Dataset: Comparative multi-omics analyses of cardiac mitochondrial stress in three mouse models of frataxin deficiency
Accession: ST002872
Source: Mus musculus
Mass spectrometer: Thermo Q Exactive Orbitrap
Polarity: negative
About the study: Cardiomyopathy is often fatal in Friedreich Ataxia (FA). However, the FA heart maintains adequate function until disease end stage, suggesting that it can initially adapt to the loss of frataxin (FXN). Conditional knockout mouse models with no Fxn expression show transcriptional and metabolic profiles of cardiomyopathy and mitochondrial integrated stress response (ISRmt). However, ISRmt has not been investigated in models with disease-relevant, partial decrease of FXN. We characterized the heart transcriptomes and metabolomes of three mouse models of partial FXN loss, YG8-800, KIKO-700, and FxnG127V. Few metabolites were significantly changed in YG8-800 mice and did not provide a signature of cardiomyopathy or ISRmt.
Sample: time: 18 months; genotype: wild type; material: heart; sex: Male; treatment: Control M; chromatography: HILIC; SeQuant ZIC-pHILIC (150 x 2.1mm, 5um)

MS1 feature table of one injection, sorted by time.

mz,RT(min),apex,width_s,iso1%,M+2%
205.035,1.09,1.6e4,45,-,-
174.019,1.09,1.6e4,22,-,-
195.077,1.09,1.5e4,41,-,-
150.042,1.12,4.0e4,35,-,-
119.976,1.12,2.0e4,26,-,-
128.040,1.12,1.9e4,33,-,-
151.021,1.12,1.6e4,50,-,-
132.057,1.12,1.5e4,53,-,-
192.990,1.12,1.5e4,7,-,-
322.839,1.12,1.4e4,7,-,-
119.039,1.12,1.4e4,30,-,-
131.967,1.12,1.3e4,18,-,-
253.093,1.14,1.6e4,13,-,-
122.036,1.14,1.6e4,30,-,-
117.023,1.14,1.3e4,22,-,-
177.034,1.16,1.9e4,61,-,-
118.030,1.16,1.8e4,32,-,-
167.071,1.16,1.6e4,45,-,-
121.041,1.18,3.9e4,16,-,-
119.025,1.18,2.0e4,13,-,-
181.091,1.18,1.4e4,12,-,-
166.993,1.18,1.3e4,12,-,-
139.938,1.23,1.5e4,12,-,-
155.082,1.23,1.4e4,21,-,-
125.900,1.25,2.7e4,14,-,-
179.902,1.29,1.9e4,103,-,-
205.072,1.29,1.7e4,43,-,-
137.044,1.29,1.6e4,28,-,-
146.036,1.29,1.5e4,45,-,-
431.047,1.29,1.3e4,12,-,-
155.001,1.31,1.5e5,25,-,-
109.000,1.31,4.1e4,45,-,-
152.884,1.31,1.4e4,43,-,-
427.053,1.31,1.4e4,17,-,-
205.062,1.31,1.4e4,11,-,-
232.046,1.31,1.3e4,37,-,-
121.041,1.33,3.4e4,5,-,-
125.900,1.33,2.4e4,5,-,-
149.984,1.33,1.8e4,39,-,-
195.066,1.36,1.3e4,16,-,-
